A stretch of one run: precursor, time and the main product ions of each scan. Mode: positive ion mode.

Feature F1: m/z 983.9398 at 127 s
|peak|Ion m/z|Abund|
|-----|-----|-----|
|1|374.9850|241|
|2|449.0195|135|
|3|500.8831|114|
|4|528.8758|113|
|5|542.8920|110|
|6|602.9175|136|
|7|803.8762|458|
|8|804.8826|112|
|9|821.8893|999|
|10|822.8924|185|

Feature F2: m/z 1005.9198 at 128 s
|peak|Ion m/z|Abund|
|-----|-----|-----|
|1|228.9949|51|
|2|303.1064|54|
|3|528.8757|95|
|4|602.9119|191|
|5|821.8502|64|
|6|840.8901|72|
|7|841.3727|101|
|8|844.8392|55|
|9|1002.9121|180|
|10|1005.9214|999|

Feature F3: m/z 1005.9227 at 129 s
|peak|Ion m/z|Abund|
|-----|-----|-----|
|1|375.9690|72|
|2|418.1855|74|
|3|425.8165|113|
|4|439.9351|74|
|5|602.9139|201|
|6|778.4325|80|
|7|803.8640|66|
|8|843.8686|139|
|9|1002.9234|119|
|10|1005.9266|999|

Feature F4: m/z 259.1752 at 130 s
|peak|Ion m/z|Abund|
|-----|-----|-----|
|1|86.0905|122|
|2|100.0753|105|
|3|116.0673|217|
|4|158.1164|95|
|5|196.1323|129|
|6|214.1440|156|
|7|224.0921|102|
|8|243.1291|99|
|9|255.1809|122|
|10|259.1784|999|

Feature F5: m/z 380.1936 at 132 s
|peak|Ion m/z|Abund|
|-----|-----|-----|
|1|125.0690|131|
|2|195.1134|210|
|3|216.0291|87|
|4|217.1053|87|
|5|231.0696|141|
|6|271.1588|90|
|7|290.0593|85|
|8|362.1768|87|
|9|378.1631|179|
|10|380.1927|999|

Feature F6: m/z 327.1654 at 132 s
|peak|Ion m/z|Abund|
|-----|-----|-----|
|1|116.0662|126|
|2|125.0774|89|
|3|192.1058|91|
|4|195.1120|178|
|5|211.1204|114|
|6|212.0999|91|
|7|256.1262|87|
|8|308.1718|91|
|9|309.1597|232|
|10|327.1654|999|

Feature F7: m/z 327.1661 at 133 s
|peak|Ion m/z|Abund|
|-----|-----|-----|
|1|116.0714|214|
|2|118.0870|97|
|3|195.1137|372|
|4|212.1231|133|
|5|214.1174|120|
|6|238.1132|142|
|7|256.1309|160|
|8|310.1315|169|
|9|325.1496|113|
|10|327.1644|999|

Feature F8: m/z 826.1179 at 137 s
|peak|Ion m/z|Abund|
|-----|-----|-----|
|1|146.0602|58|
|2|188.0710|226|
|3|189.0710|46|
|4|205.0975|306|
|5|393.9706|27|
|6|475.9939|30|
|7|540.0066|65|
|8|558.0208|33|
|9|622.0300|999|
|10|623.0300|126|

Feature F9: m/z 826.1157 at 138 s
|peak|Ion m/z|Abund|
|-----|-----|-----|
|1|146.0586|32|
|2|188.0710|221|
|3|205.0977|282|
|4|206.1017|70|
|5|287.9506|31|
|6|540.0028|72|
|7|558.0179|31|
|8|622.0288|999|
|9|623.0328|201|
|10|624.0448|46|

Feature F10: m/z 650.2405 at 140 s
|peak|Ion m/z|Abund|
|-----|-----|-----|
|1|150.0534|385|
|2|168.0701|246|
|3|182.0441|424|
|4|186.0795|187|
|5|210.0770|600|
|6|246.1014|200|
|7|329.1310|220|
|8|445.1460|999|
|9|446.1508|305|
|10|650.2484|398|

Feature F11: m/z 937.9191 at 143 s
|peak|Ion m/z|Abund|
|-----|-----|-----|
|1|123.0499|125|
|2|374.9742|157|
|3|422.8466|128|
|4|451.8273|153|
|5|528.8806|182|
|6|652.7930|293|
|7|743.8677|113|
|8|775.8649|999|
|9|776.3606|431|
|10|776.8642|221|

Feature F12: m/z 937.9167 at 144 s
|peak|Ion m/z|Abund|
|-----|-----|-----|
|1|145.0446|286|
|2|510.8692|215|
|3|528.8684|199|
|4|652.7844|360|
|5|743.8524|459|
|6|747.8558|218|
|7|775.8683|999|
|8|776.2722|215|
|9|776.3713|491|
|10|875.8649|177|

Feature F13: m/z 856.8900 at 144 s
|peak|Ion m/z|Abund|
|-----|-----|-----|
|1|528.8780|188|
|2|601.9298|177|
|3|652.7881|539|
|4|656.8008|181|
|5|757.8461|313|
|6|766.8563|229|
|7|767.8533|258|
|8|775.8633|999|
|9|776.3690|426|
|10|776.8696|285|

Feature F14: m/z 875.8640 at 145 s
|peak|Ion m/z|Abund|
|-----|-----|-----|
|1|354.9294|98|
|2|456.9210|89|
|3|467.7999|103|
|4|528.8721|110|
|5|584.8259|104|
|6|652.7943|432|
|7|743.8622|107|
|8|794.8398|106|
|9|795.3341|104|
|10|875.8615|999|

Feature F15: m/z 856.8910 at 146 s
|peak|Ion m/z|Abund|
|-----|-----|-----|
|1|374.9895|88|
|2|510.8662|93|
|3|528.8764|103|
|4|652.7912|280|
|5|757.8513|175|
|6|766.8589|378|
|7|767.3589|139|
|8|775.8666|999|
|9|776.3656|423|
|10|776.8678|94|

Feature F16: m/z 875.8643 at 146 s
|peak|Ion m/z|Abund|
|-----|-----|-----|
|1|528.8750|172|
|2|600.3298|93|
|3|652.7914|415|
|4|664.3521|156|
|5|664.8262|106|
|6|725.8622|111|
|7|730.8752|153|
|8|794.8406|133|
|9|811.9046|146|
|10|875.8644|999|

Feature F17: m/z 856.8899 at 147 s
|peak|Ion m/z|Abund|
|-----|-----|-----|
|1|145.0479|110|
|2|510.8628|210|
|3|652.7919|474|
|4|656.7838|138|
|5|757.8591|236|
|6|766.8563|454|
|7|767.3572|138|
|8|775.8663|999|
|9|776.3665|512|
|10|776.8624|188|

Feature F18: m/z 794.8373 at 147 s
|peak|Ion m/z|Abund|
|-----|-----|-----|
|1|166.8642|160|
|2|528.8768|235|
|3|551.7153|84|
|4|626.7821|81|
|5|634.7692|77|
|6|652.7864|158|
|7|653.7831|77|
|8|730.8784|222|
|9|731.3891|105|
|10|794.8384|999|

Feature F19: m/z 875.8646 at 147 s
|peak|Ion m/z|Abund|
|-----|-----|-----|
|1|422.8484|161|
|2|528.8068|168|
|3|652.7809|168|
|4|664.3591|276|
|5|675.8781|174|
|6|743.8979|174|
|7|794.8328|450|
|8|795.3494|233|
|9|818.8765|276|
|10|875.8715|999|

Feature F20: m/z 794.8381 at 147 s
|peak|Ion m/z|Abund|
|-----|-----|-----|
|1|166.8689|66|
|2|374.9866|108|
|3|467.7962|67|
|4|528.8704|172|
|5|652.7950|231|
|6|653.8029|65|
|7|725.8500|110|
|8|730.8862|223|
|9|731.3917|194|
|10|794.8408|999|

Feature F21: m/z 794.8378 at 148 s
|peak|Ion m/z|Abund|
|-----|-----|-----|
|1|299.9152|37|
|2|520.8290|37|
|3|551.7134|40|
|4|634.7899|34|
|5|652.7946|85|
|6|675.9103|35|
|7|721.8844|41|
|8|730.8860|199|
|9|731.3841|55|
|10|794.8371|999|

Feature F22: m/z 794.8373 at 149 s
|peak|Ion m/z|Abund|
|-----|-----|-----|
|1|166.8692|61|
|2|467.7979|49|
|3|503.8091|76|
|4|528.8744|144|
|5|634.7745|70|
|6|652.7866|122|
|7|730.8796|260|
|8|731.3738|62|
|9|732.4056|73|
|10|794.8365|999|

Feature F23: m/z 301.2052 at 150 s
|peak|Ion m/z|Abund|
|-----|-----|-----|
|1|89.0592|237|
|2|90.0619|15|
|3|133.0853|218|
|4|134.0891|15|
|5|177.1118|115|
|6|195.1250|34|
|7|221.1364|16|
|8|239.1504|31|
|9|283.1752|999|
|10|284.1796|129|

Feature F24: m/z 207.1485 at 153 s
|peak|Ion m/z|Abund|
|-----|-----|-----|
|1|84.0799|103|
|2|142.1232|160|
|3|150.0771|164|
|4|153.0621|178|
|5|162.0899|145|
|6|177.2198|131|
|7|178.1233|122|
|8|189.0714|113|
|9|190.0679|122|
|10|207.1517|999|

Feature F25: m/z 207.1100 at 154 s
|peak|Ion m/z|Abund|
|-----|-----|-----|
|1|122.0982|239|
|2|142.1260|115|
|3|146.0549|159|
|4|147.0810|128|
|5|150.0880|128|
|6|166.9664|137|
|7|166.9840|128|
|8|174.1092|115|
|9|198.0904|159|
|10|207.1128|999|

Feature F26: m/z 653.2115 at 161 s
|peak|Ion m/z|Abund|
|-----|-----|-----|
|1|111.1167|999|
|2|112.1218|111|
|3|113.1226|45|
|4|127.1118|44|
|5|204.0909|41|
|6|264.1457|44|
|7|309.0987|241|
|8|323.1550|39|
|9|325.1074|44|
|10|325.1769|49|

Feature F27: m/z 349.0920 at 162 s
|peak|Ion m/z|Abund|
|-----|-----|-----|
|1|151.1093|108|
|2|182.0825|273|
|3|202.9628|314|
|4|220.9716|999|
|5|251.1206|119|
|6|313.0722|79|
|7|331.0828|557|
|8|331.1285|96|
|9|332.0899|78|
|10|349.0930|203|

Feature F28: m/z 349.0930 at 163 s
|peak|Ion m/z|Abund|
|-----|-----|-----|
|1|202.9595|457|
|2|220.9720|999|
|3|251.1214|172|
|4|302.1480|105|
|5|303.1444|126|
|6|331.0838|530|
|7|332.1581|119|
|8|347.1462|92|
|9|347.1728|109|
|10|349.0941|142|

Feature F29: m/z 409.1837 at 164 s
|peak|Ion m/z|Abund|
|-----|-----|-----|
|1|104.0701|20|
|2|211.2438|25|
|3|269.1037|19|
|4|346.7401|19|
|5|349.1834|84|
|6|393.1564|25|
|7|402.0934|21|
|8|407.0718|18|
|9|407.1885|874|
|10|409.1851|999|

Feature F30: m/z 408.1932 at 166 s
|peak|Ion m/z|Abund|
|-----|-----|-----|
|1|84.0821|49|
|2|267.1525|41|
|3|281.1121|42|
|4|283.0882|57|
|5|349.1798|414|
|6|350.1904|42|
|7|352.2558|53|
|8|383.0660|111|
|9|401.0728|112|
|10|408.1918|999|

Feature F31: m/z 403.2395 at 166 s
|peak|Ion m/z|Abund|
|-----|-----|-----|
|1|87.0443|247|
|2|89.0584|128|
|3|103.0321|104|
|4|133.0900|124|
|5|177.1109|143|
|6|339.2024|87|
|7|349.1903|84|
|8|385.2052|999|
|9|386.2153|118|
|10|394.6926|98|

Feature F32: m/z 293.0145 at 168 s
|peak|Ion m/z|Abund|
|-----|-----|-----|
|1|84.0443|118|
|2|84.0789|131|
|3|112.0737|124|
|4|227.0978|157|
|5|232.0541|140|
|6|237.0819|134|
|7|256.0960|140|
|8|275.0965|157|
|9|278.2093|157|
|10|293.0134|999|

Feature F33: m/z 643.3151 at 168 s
|peak|Ion m/z|Abund|
|-----|-----|-----|
|1|84.0819|38|
|2|271.0336|101|
|3|371.2191|75|
|4|375.2415|37|
|5|429.6691|35|
|6|447.1105|34|
|7|481.2668|140|
|8|482.2722|50|
|9|641.2507|68|
|10|643.3151|999|

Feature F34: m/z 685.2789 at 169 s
|peak|Ion m/z|Abund|
|-----|-----|-----|
|1|89.0592|156|
|2|133.0853|176|
|3|134.0902|30|
|4|156.0120|89|
|5|177.1109|91|
|6|271.0312|94|
|7|371.2246|20|
|8|415.2542|999|
|9|416.2578|161|
|10|417.2574|31|

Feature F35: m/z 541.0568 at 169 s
|peak|Ion m/z|Abund|
|-----|-----|-----|
|1|116.0279|17|
|2|156.0108|345|
|3|157.0139|25|
|4|158.0065|14|
|5|269.1781|11|
|6|270.9859|14|
|7|271.0321|999|
|8|272.0325|120|
|9|273.0305|76|
|10|506.2186|14|

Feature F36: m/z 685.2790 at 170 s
|peak|Ion m/z|Abund|
|-----|-----|-----|
|1|89.0597|191|
|2|133.0831|270|
|3|156.0109|76|
|4|177.1126|132|
|5|221.1383|70|
|6|271.0282|103|
|7|371.2242|40|
|8|415.2543|999|
|9|416.2552|167|
|10|417.2571|50|

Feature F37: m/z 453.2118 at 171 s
|peak|Ion m/z|Abund|
|-----|-----|-----|
|1|84.0795|15|
|2|147.1117|19|
|3|220.0588|15|
|4|310.1778|21|
|5|311.1279|29|
|6|393.2098|127|
|7|394.2122|20|
|8|451.1187|14|
|9|451.2136|999|
|10|453.2121|235|

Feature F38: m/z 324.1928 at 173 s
|peak|Ion m/z|Abund|
|-----|-----|-----|
|1|122.0575|34|
|2|135.0929|80|
|3|150.0537|30|
|4|163.0872|277|
|5|164.0718|25|
|6|165.0741|35|
|7|181.0975|999|
|8|182.0996|139|
|9|322.1894|37|
|10|324.1932|107|

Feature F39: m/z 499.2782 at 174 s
|peak|Ion m/z|Abund|
|-----|-----|-----|
|1|87.0422|44|
|2|89.0605|65|
|3|133.0846|51|
|4|150.0843|50|
|5|177.1105|51|
|6|269.1657|46|
|7|360.0384|58|
|8|408.1666|53|
|9|497.2348|999|
|10|499.2725|223|

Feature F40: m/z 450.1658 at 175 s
|peak|Ion m/z|Abund|
|-----|-----|-----|
|1|290.0800|169|
|2|306.1151|154|
|3|350.1294|154|
|4|366.1440|432|
|5|367.1488|213|
|6|390.1436|122|
|7|408.1588|999|
|8|409.1589|206|
|9|432.1568|145|
|10|448.2632|130|

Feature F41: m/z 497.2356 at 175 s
|peak|Ion m/z|Abund|
|-----|-----|-----|
|1|249.1239|25|
|2|281.1424|19|
|3|294.1158|24|
|4|309.1635|34|
|5|316.1502|20|
|6|324.1935|26|
|7|437.2360|99|
|8|438.2372|21|
|9|495.2408|768|
|10|497.2350|999|

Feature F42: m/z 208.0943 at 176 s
|peak|Ion m/z|Abund|
|-----|-----|-----|
|1|103.0856|93|
|2|137.0863|67|
|3|163.1241|69|
|4|171.1127|69|
|5|179.0221|64|
|6|181.0843|74|
|7|186.0882|122|
|8|190.0861|67|
|9|204.0616|81|
|10|208.0959|999|

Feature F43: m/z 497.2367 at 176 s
|peak|Ion m/z|Abund|
|-----|-----|-----|
|1|176.1016|11|
|2|181.0994|15|
|3|309.1626|13|
|4|324.1957|12|
|5|374.1789|11|
|6|437.2397|97|
|7|495.1565|15|
|8|495.2407|999|
|9|497.2368|211|

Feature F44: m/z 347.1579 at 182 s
|peak|Ion m/z|Abund|
|-----|-----|-----|
|1|122.0636|22|
|2|172.0472|19|
|3|175.0856|19|
|4|204.0603|123|
|5|214.1717|21|
|6|223.0744|18|
|7|229.0931|20|
|8|329.1452|21|
|9|345.1436|180|
|10|347.1582|999|

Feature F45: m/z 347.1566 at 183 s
|peak|Ion m/z|Abund|
|-----|-----|-----|
|1|136.0727|38|
|2|148.0748|36|
|3|181.1020|45|
|4|215.1360|75|
|5|219.0803|48|
|6|328.0794|47|
|7|329.1401|53|
|8|345.1381|102|
|9|345.1733|48|
|10|347.1595|999|

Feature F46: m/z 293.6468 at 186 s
|peak|Ion m/z|Abund|
|-----|-----|-----|
|1|89.0590|404|
|2|133.0845|380|
|3|161.0612|420|
|4|163.0284|404|
|5|183.0776|463|
|6|189.0442|424|
|7|207.0522|644|
|8|233.0700|588|
|9|251.0806|603|
|10|271.1314|999|

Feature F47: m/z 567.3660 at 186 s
|peak|Ion m/z|Abund|
|-----|-----|-----|
|1|87.0436|42|
|2|89.0593|473|
|3|133.0855|479|
|4|177.1121|173|
|5|221.1376|68|
|6|547.3328|845|
|7|548.3354|322|
|8|549.3365|71|
|9|564.3588|999|
|10|565.3620|496|

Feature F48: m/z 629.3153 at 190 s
|peak|Ion m/z|Abund|
|-----|-----|-----|
|1|132.0799|19|
|2|133.0868|22|
|3|238.0880|18|
|4|305.1655|26|
|5|329.1492|23|
|6|345.1047|25|
|7|491.8129|19|
|8|546.2195|20|
|9|587.3320|25|
|10|629.3146|999|

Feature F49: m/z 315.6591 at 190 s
|peak|Ion m/z|Abund|
|-----|-----|-----|
|1|89.0595|219|
|2|188.1052|107|
|3|189.0439|109|
|4|207.0554|222|
|5|233.0684|123|
|6|251.0829|96|
|7|271.1359|99|
|8|277.0959|109|
|9|293.1461|185|
|10|315.6595|999|

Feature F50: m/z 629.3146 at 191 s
|peak|Ion m/z|Abund|
|-----|-----|-----|
|1|89.0588|50|
|2|213.1222|26|
|3|329.1537|26|
|4|440.7757|23|
|5|468.1842|25|
|6|481.2722|24|
|7|569.3190|57|
|8|627.2490|31|
|9|627.3213|485|
|10|629.3147|999|

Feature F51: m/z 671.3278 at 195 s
|peak|Ion m/z|Abund|
|-----|-----|-----|
|1|164.0701|10|
|2|182.0789|19|
|3|204.0663|61|
|4|256.0489|10|
|5|347.1576|999|
|6|348.1613|215|
|7|349.1635|20|
|8|381.1337|13|
|9|613.3375|29|
|10|614.3421|15|

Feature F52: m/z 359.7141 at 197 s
|peak|Ion m/z|Abund|
|-----|-----|-----|
|1|89.0589|999|
|2|133.0843|427|
|3|144.0773|371|
|4|166.0910|375|
|5|177.1146|167|
|6|188.1033|364|
|7|210.1179|133|
|8|232.1275|131|
|9|351.2029|297|
|10|351.7027|154|

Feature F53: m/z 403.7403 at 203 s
|peak|Ion m/z|Abund|
|-----|-----|-----|
|1|89.0586|940|
|2|133.0865|999|
|3|144.0795|233|
|4|166.0915|477|
|5|177.1118|435|
|6|188.1034|250|
|7|221.1391|216|
|8|254.1435|230|
|9|384.2365|214|
|10|395.2303|336|

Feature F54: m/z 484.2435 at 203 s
|peak|Ion m/z|Abund|
|-----|-----|-----|
|1|126.0912|138|
|2|182.0819|112|
|3|194.1020|116|
|4|235.1097|77|
|5|313.1612|111|
|6|341.1508|96|
|7|359.1634|253|
|8|481.2713|108|
|9|482.2305|112|
|10|484.2432|999|

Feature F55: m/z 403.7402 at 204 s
|peak|Ion m/z|Abund|
|-----|-----|-----|
|1|89.0595|648|
|2|133.0854|999|
|3|144.0768|348|
|4|166.0908|469|
|5|177.1107|427|
|6|188.1043|524|
|7|210.1171|353|
|8|221.1397|227|
|9|395.2261|647|
|10|395.7301|268|

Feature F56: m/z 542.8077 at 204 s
|peak|Ion m/z|Abund|
|-----|-----|-----|
|1|89.0584|651|
|2|133.0863|459|
|3|177.1130|171|
|4|287.1469|160|
|5|349.1783|180|
|6|523.3068|354|
|7|523.8037|152|
|8|534.2977|999|
|9|534.7997|371|
|10|535.2979|173|

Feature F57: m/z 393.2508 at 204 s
|peak|Ion m/z|Abund|
|-----|-----|-----|
|1|80.0547|114|
|2|89.0588|999|
|3|133.0855|874|
|4|144.0775|159|
|5|155.1014|375|
|6|166.0895|104|
|7|177.1125|537|
|8|199.1255|269|
|9|221.1372|318|
|10|265.1663|110|

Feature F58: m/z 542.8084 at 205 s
|peak|Ion m/z|Abund|
|-----|-----|-----|
|1|89.0593|482|
|2|133.0855|453|
|3|177.1115|125|
|4|349.1837|145|
|5|393.2088|120|
|6|523.3033|283|
|7|523.8052|189|
|8|534.2995|999|
|9|534.7947|551|
|10|535.2986|123|

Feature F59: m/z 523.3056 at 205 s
|peak|Ion m/z|Abund|
|-----|-----|-----|
|1|81.0330|112|
|2|89.0587|999|
|3|133.0847|619|
|4|177.1130|355|
|5|195.1216|174|
|6|243.1177|161|
|7|331.1761|122|
|8|512.2816|246|
|9|512.7834|163|
|10|520.7599|156|

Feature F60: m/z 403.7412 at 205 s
|peak|Ion m/z|Abund|
|-----|-----|-----|
|1|89.0602|999|
|2|133.0851|814|
|3|134.0892|268|
|4|166.0928|612|
|5|188.1031|362|
|6|210.1152|383|
|7|254.1429|275|
|8|265.1687|400|
|9|384.2410|445|
|10|395.2240|737|

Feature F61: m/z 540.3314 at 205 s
|peak|Ion m/z|Abund|
|-----|-----|-----|
|1|89.0593|524|
|2|133.0867|592|
|3|177.1153|194|
|4|261.1301|174|
|5|393.2110|181|
|6|523.3077|438|
|7|523.8176|208|
|8|531.8237|197|
|9|534.2961|999|
|10|534.7951|332|

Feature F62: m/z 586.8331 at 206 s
|peak|Ion m/z|Abund|
|-----|-----|-----|
|1|89.0606|310|
|2|117.0904|203|
|3|133.0870|283|
|4|305.1591|362|
|5|393.2213|203|
|6|567.3320|310|
|7|575.8609|250|
|8|578.3214|928|
|9|578.8195|999|
|10|579.3329|245|

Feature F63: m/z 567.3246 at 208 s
|peak|Ion m/z|Abund|
|-----|-----|-----|
|1|89.0584|878|
|2|133.0855|999|
|3|177.1147|182|
|4|349.1918|213|
|5|556.3083|528|
|6|556.8073|462|
|7|557.3128|271|
|8|564.2908|510|
|9|564.7928|447|
|10|565.2968|293|

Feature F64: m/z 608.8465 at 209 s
|peak|Ion m/z|Abund|
|-----|-----|-----|
|1|89.0604|473|
|2|133.0844|524|
|3|305.1547|358|
|4|437.2344|352|
|5|589.3478|347|
|6|597.8640|407|
|7|598.3652|283|
|8|600.3364|999|
|9|600.8356|643|
|10|601.3325|315|

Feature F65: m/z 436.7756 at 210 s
|peak|Ion m/z|Abund|
|-----|-----|-----|
|1|89.0584|999|
|2|133.0847|889|
|3|144.0768|170|
|4|155.1018|214|
|5|177.1119|641|
|6|199.1241|203|
|7|210.1190|159|
|8|221.1399|366|
|9|265.1659|249|
|10|435.2204|276|

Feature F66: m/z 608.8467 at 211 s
|peak|Ion m/z|Abund|
|-----|-----|-----|
|1|89.0594|524|
|2|133.0854|713|
|3|177.1120|295|
|4|349.1845|154|
|5|589.8519|227|
|6|597.8583|225|
|7|598.3570|163|
|8|600.3344|999|
|9|600.8375|720|
|10|601.3389|315|

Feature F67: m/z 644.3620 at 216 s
|peak|Ion m/z|Abund|
|-----|-----|-----|
|1|89.0598|893|
|2|133.0851|999|
|3|177.1119|291|
|4|305.1577|308|
|5|393.2155|273|
|6|481.2625|257|
|7|633.3729|253|
|8|641.8826|244|
|9|642.3830|257|
|10|644.3610|810|

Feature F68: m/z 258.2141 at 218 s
|peak|Ion m/z|Abund|
|-----|-----|-----|
|1|98.0946|16|
|2|100.1118|72|
|3|124.1129|11|
|4|129.0717|9|
|5|134.0998|10|
|6|182.1019|8|
|7|200.1124|10|
|8|216.0822|9|
|9|249.2122|24|
|10|258.2143|999|

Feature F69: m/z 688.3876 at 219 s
|peak|Ion m/z|Abund|
|-----|-----|-----|
|1|89.0585|806|
|2|133.0860|999|
|3|177.1102|582|
|4|261.1323|223|
|5|349.1865|215|
|6|393.2095|227|
|7|677.3922|277|
|8|685.9091|655|
|9|686.4109|273|
|10|688.3868|532|

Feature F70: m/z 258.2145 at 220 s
|peak|Ion m/z|Abund|
|-----|-----|-----|
|1|86.0978|29|
|2|98.0940|17|
|3|99.1012|12|
|4|100.1109|110|
|5|119.0834|14|
|6|121.0989|9|
|7|183.1195|12|
|8|184.0800|10|
|9|249.2090|30|
|10|258.2146|999|

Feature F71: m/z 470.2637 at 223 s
|peak|Ion m/z|Abund|
|-----|-----|-----|
|1|166.0865|66|
|2|211.1240|45|
|3|271.1441|66|
|4|285.1600|164|
|5|329.1554|39|
|6|344.1726|350|
|7|345.1808|486|
|8|346.1842|131|
|9|468.2480|254|
|10|470.2636|999|

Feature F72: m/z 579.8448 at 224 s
|peak|Ion m/z|Abund|
|-----|-----|-----|
|1|89.0592|999|
|2|133.0874|676|
|3|166.0901|314|
|4|177.1118|593|
|5|568.8560|419|
|6|571.3354|699|
|7|571.8364|503|
|8|577.3694|304|
|9|577.8737|255|
|10|579.8471|687|

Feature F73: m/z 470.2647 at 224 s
|peak|Ion m/z|Abund|
|-----|-----|-----|
|1|126.0906|32|
|2|166.0863|40|
|3|271.1433|49|
|4|272.1527|32|
|5|285.1585|82|
|6|344.1743|100|
|7|345.1799|369|
|8|346.1838|75|
|9|468.2497|98|
|10|470.2649|999|

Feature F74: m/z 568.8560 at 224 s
|peak|Ion m/z|Abund|
|-----|-----|-----|
|1|89.0589|999|
|2|133.0848|937|
|3|177.1130|434|
|4|188.1050|195|
|5|199.1292|236|
|6|210.1186|181|
|7|221.1392|170|
|8|232.1335|182|
|9|254.1411|227|
|10|567.3043|379|

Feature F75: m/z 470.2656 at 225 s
|peak|Ion m/z|Abund|
|-----|-----|-----|
|1|156.0780|26|
|2|166.0843|29|
|3|271.1454|44|
|4|272.1536|25|
|5|285.1626|69|
|6|344.1714|106|
|7|345.1803|423|
|8|346.1864|103|
|9|468.2506|138|
|10|470.2650|999|

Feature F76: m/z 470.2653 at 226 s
|peak|Ion m/z|Abund|
|-----|-----|-----|
|1|166.0870|32|
|2|271.1465|32|
|3|285.1617|29|
|4|343.1664|34|
|5|344.1749|86|
|6|345.1812|370|
|7|346.1839|77|
|8|468.2470|161|
|9|468.3080|40|
|10|470.2661|999|

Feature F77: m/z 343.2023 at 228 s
|peak|Ion m/z|Abund|
|-----|-----|-----|
|1|126.0888|133|
|2|130.0640|270|
|3|150.1265|143|
|4|155.0845|152|
|5|174.0885|155|
|6|178.1213|177|
|7|194.1423|999|
|8|210.1109|143|
|9|220.0976|152|
|10|343.2004|838|

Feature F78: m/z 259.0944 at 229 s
|peak|Ion m/z|Abund|
|-----|-----|-----|
|1|97.0641|55|
|2|100.1110|344|
|3|101.1102|48|
|4|125.1129|42|
|5|180.0164|47|
|6|181.0956|47|
|7|189.0863|47|
|8|212.1159|55|
|9|227.1385|50|
|10|259.0931|999|

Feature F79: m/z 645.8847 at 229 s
|peak|Ion m/z|Abund|
|-----|-----|-----|
|1|89.0592|612|
|2|133.0847|428|
|3|221.1385|272|
|4|634.8897|457|
|5|635.3998|272|
|6|637.3727|265|
|7|637.8784|264|
|8|643.4095|410|
|9|643.9078|348|
|10|645.8865|999|

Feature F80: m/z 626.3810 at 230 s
|peak|Ion m/z|Abund|
|-----|-----|-----|
|1|89.0591|105|
|2|133.0847|185|
|3|155.0984|80|
|4|177.1129|154|
|5|199.1262|64|
|6|221.1403|67|
|7|243.1549|63|
|8|265.1700|67|
|9|623.0344|999|
|10|624.0334|228|

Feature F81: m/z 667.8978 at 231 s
|peak|Ion m/z|Abund|
|-----|-----|-----|
|1|89.0612|399|
|2|133.0857|623|
|3|144.0788|202|
|4|177.1105|211|
|5|656.9045|241|
|6|657.4146|211|
|7|659.8894|248|
|8|665.4236|906|
|9|665.9225|313|
|10|667.8931|999|

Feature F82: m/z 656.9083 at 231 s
|peak|Ion m/z|Abund|
|-----|-----|-----|
|1|80.0546|131|
|2|89.0589|999|
|3|124.0783|160|
|4|133.0850|550|
|5|177.1109|400|
|6|210.1160|151|
|7|232.1269|149|
|8|534.2337|254|
|9|653.3247|164|
|10|655.3519|619|

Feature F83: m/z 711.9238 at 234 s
|peak|Ion m/z|Abund|
|-----|-----|-----|
|1|89.0594|714|
|2|133.0849|471|
|3|166.0877|171|
|4|177.1108|276|
|5|702.4644|183|
|6|703.4136|186|
|7|709.4572|450|
|8|709.9482|390|
|9|710.3769|255|
|10|711.9290|999|

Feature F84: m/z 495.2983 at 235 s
|peak|Ion m/z|Abund|
|-----|-----|-----|
|1|89.0582|81|
|2|133.0851|65|
|3|166.0899|69|
|4|396.3255|560|
|5|397.3273|138|
|6|398.3386|54|
|7|414.3378|999|
|8|415.3405|298|
|9|493.2773|53|
|10|495.2923|230|

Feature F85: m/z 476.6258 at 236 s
|peak|Ion m/z|Abund|
|-----|-----|-----|
|1|80.0537|212|
|2|87.0414|106|
|3|89.0593|612|
|4|124.0800|349|
|5|133.0854|999|
|6|134.0847|104|
|7|146.0929|177|
|8|155.0991|357|
|9|177.1134|468|
|10|459.2633|104|

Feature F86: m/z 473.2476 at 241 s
|peak|Ion m/z|Abund|
|-----|-----|-----|
|1|213.1048|150|
|2|214.1098|118|
|3|227.1171|145|
|4|269.1292|192|
|5|287.1402|692|
|6|288.1433|116|
|7|302.1375|211|
|8|347.1606|817|
|9|412.2213|361|
|10|473.2472|999|

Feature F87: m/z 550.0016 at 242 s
|peak|Ion m/z|Abund|
|-----|-----|-----|
|1|80.0527|172|
|2|89.0586|548|
|3|124.0810|362|
|4|133.0853|999|
|5|155.0993|357|
|6|177.1123|548|
|7|199.1264|392|
|8|221.1396|160|
|9|243.1509|183|
|10|547.3563|153|

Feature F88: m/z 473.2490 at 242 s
|peak|Ion m/z|Abund|
|-----|-----|-----|
|1|180.1000|155|
|2|286.1339|182|
|3|287.1402|999|
|4|288.1441|211|
|5|330.1328|222|
|6|345.1426|190|
|7|347.1619|774|
|8|412.2188|190|
|9|471.2315|183|
|10|473.2482|585|

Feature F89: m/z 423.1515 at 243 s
|peak|Ion m/z|Abund|
|-----|-----|-----|
|1|166.0867|999|
|2|167.0870|100|
|3|180.0457|100|
|4|321.2238|147|
|5|339.2336|336|
|6|357.2442|224|
|7|385.2396|120|
|8|403.2463|300|
|9|404.2448|111|
|10|423.1513|809|

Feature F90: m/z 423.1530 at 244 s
|peak|Ion m/z|Abund|
|-----|-----|-----|
|1|145.1066|106|
|2|166.0879|999|
|3|221.1406|104|
|4|293.2263|107|
|5|339.2377|222|
|6|363.1293|211|
|7|367.2267|113|
|8|403.2464|107|
|9|421.2710|138|
|10|423.1473|437|

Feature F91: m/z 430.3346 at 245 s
|peak|Ion m/z|Abund|
|-----|-----|-----|
|1|83.0860|92|
|2|128.0699|71|
|3|136.0753|80|
|4|177.1163|92|
|5|180.1042|92|
|6|299.1382|92|
|7|303.1699|79|
|8|355.2614|133|
|9|414.2893|74|
|10|430.3324|999|

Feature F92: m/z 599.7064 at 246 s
|peak|Ion m/z|Abund|
|-----|-----|-----|
|1|87.0424|363|
|2|89.0591|516|
|3|133.0852|999|
|4|177.1135|779|
|5|221.1406|286|
|6|232.1289|276|
|7|345.1674|240|
|8|596.3455|649|
|9|597.3317|303|
|10|597.3713|383|

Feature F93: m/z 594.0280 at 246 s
|peak|Ion m/z|Abund|
|-----|-----|-----|
|1|89.0587|540|
|2|133.0857|836|
|3|177.1109|748|
|4|199.1233|469|
|5|343.1666|563|
|6|345.1782|999|
|7|466.2328|736|
|8|470.2616|927|
|9|591.3218|530|
|10|592.3162|469|

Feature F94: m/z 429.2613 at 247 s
|peak|Ion m/z|Abund|
|-----|-----|-----|
|1|87.0978|41|
|2|115.0582|41|
|3|126.0918|41|
|4|245.1465|58|
|5|303.1719|43|
|6|385.6823|41|
|7|420.2603|41|
|8|427.2436|47|
|9|427.2647|44|
|10|429.2632|999|

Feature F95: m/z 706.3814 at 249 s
|peak|Ion m/z|Abund|
|-----|-----|-----|
|1|245.1282|193|
|2|299.1387|98|
|3|395.2007|109|
|4|410.2071|107|
|5|508.2801|120|
|6|537.3022|198|
|7|662.3926|999|
|8|663.3976|379|
|9|664.4033|140|
|10|706.3814|632|

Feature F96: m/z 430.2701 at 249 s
|peak|Ion m/z|Abund|
|-----|-----|-----|
|1|166.0879|107|
|2|171.1172|93|
|3|177.1142|107|
|4|180.1028|552|
|5|287.1778|179|
|6|301.1514|114|
|7|303.1700|109|
|8|305.1847|213|
|9|428.2505|157|
|10|430.2654|999|

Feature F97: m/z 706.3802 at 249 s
|peak|Ion m/z|Abund|
|-----|-----|-----|
|1|245.1274|104|
|2|321.1610|79|
|3|395.1951|61|
|4|508.2836|62|
|5|537.3049|137|
|6|538.3120|75|
|7|662.3912|822|
|8|663.3982|324|
|9|664.3990|111|
|10|706.3790|999|

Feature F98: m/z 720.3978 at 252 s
|peak|Ion m/z|Abund|
|-----|-----|-----|
|1|133.0867|89|
|2|144.1058|120|
|3|273.1275|89|
|4|317.1486|109|
|5|470.2313|120|
|6|478.2781|105|
|7|593.3355|132|
|8|676.4103|116|
|9|718.3790|201|
|10|720.3974|999|

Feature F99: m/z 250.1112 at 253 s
|peak|Ion m/z|Abund|
|-----|-----|-----|
|1|134.0438|366|
|2|137.0685|85|
|3|165.0235|168|
|4|172.1218|91|
|5|182.0496|839|
|6|183.0512|171|
|7|205.1353|77|
|8|228.0198|136|
|9|239.0462|80|
|10|250.1135|999|

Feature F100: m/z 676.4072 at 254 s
|peak|Ion m/z|Abund|
|-----|-----|-----|
|1|192.1023|85|
|2|261.1564|128|
|3|386.2448|428|
|4|424.2140|87|
|5|445.1564|182|
|6|551.3271|227|
|7|655.3068|97|
|8|673.3431|145|
|9|674.3928|473|
|10|676.4041|999|

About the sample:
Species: Homo sapiens
Mass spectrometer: maXis
Study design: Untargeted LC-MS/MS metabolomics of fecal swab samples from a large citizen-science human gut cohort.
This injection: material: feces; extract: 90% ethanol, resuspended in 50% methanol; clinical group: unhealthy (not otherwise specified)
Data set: AmericanGut3K dataset
Repository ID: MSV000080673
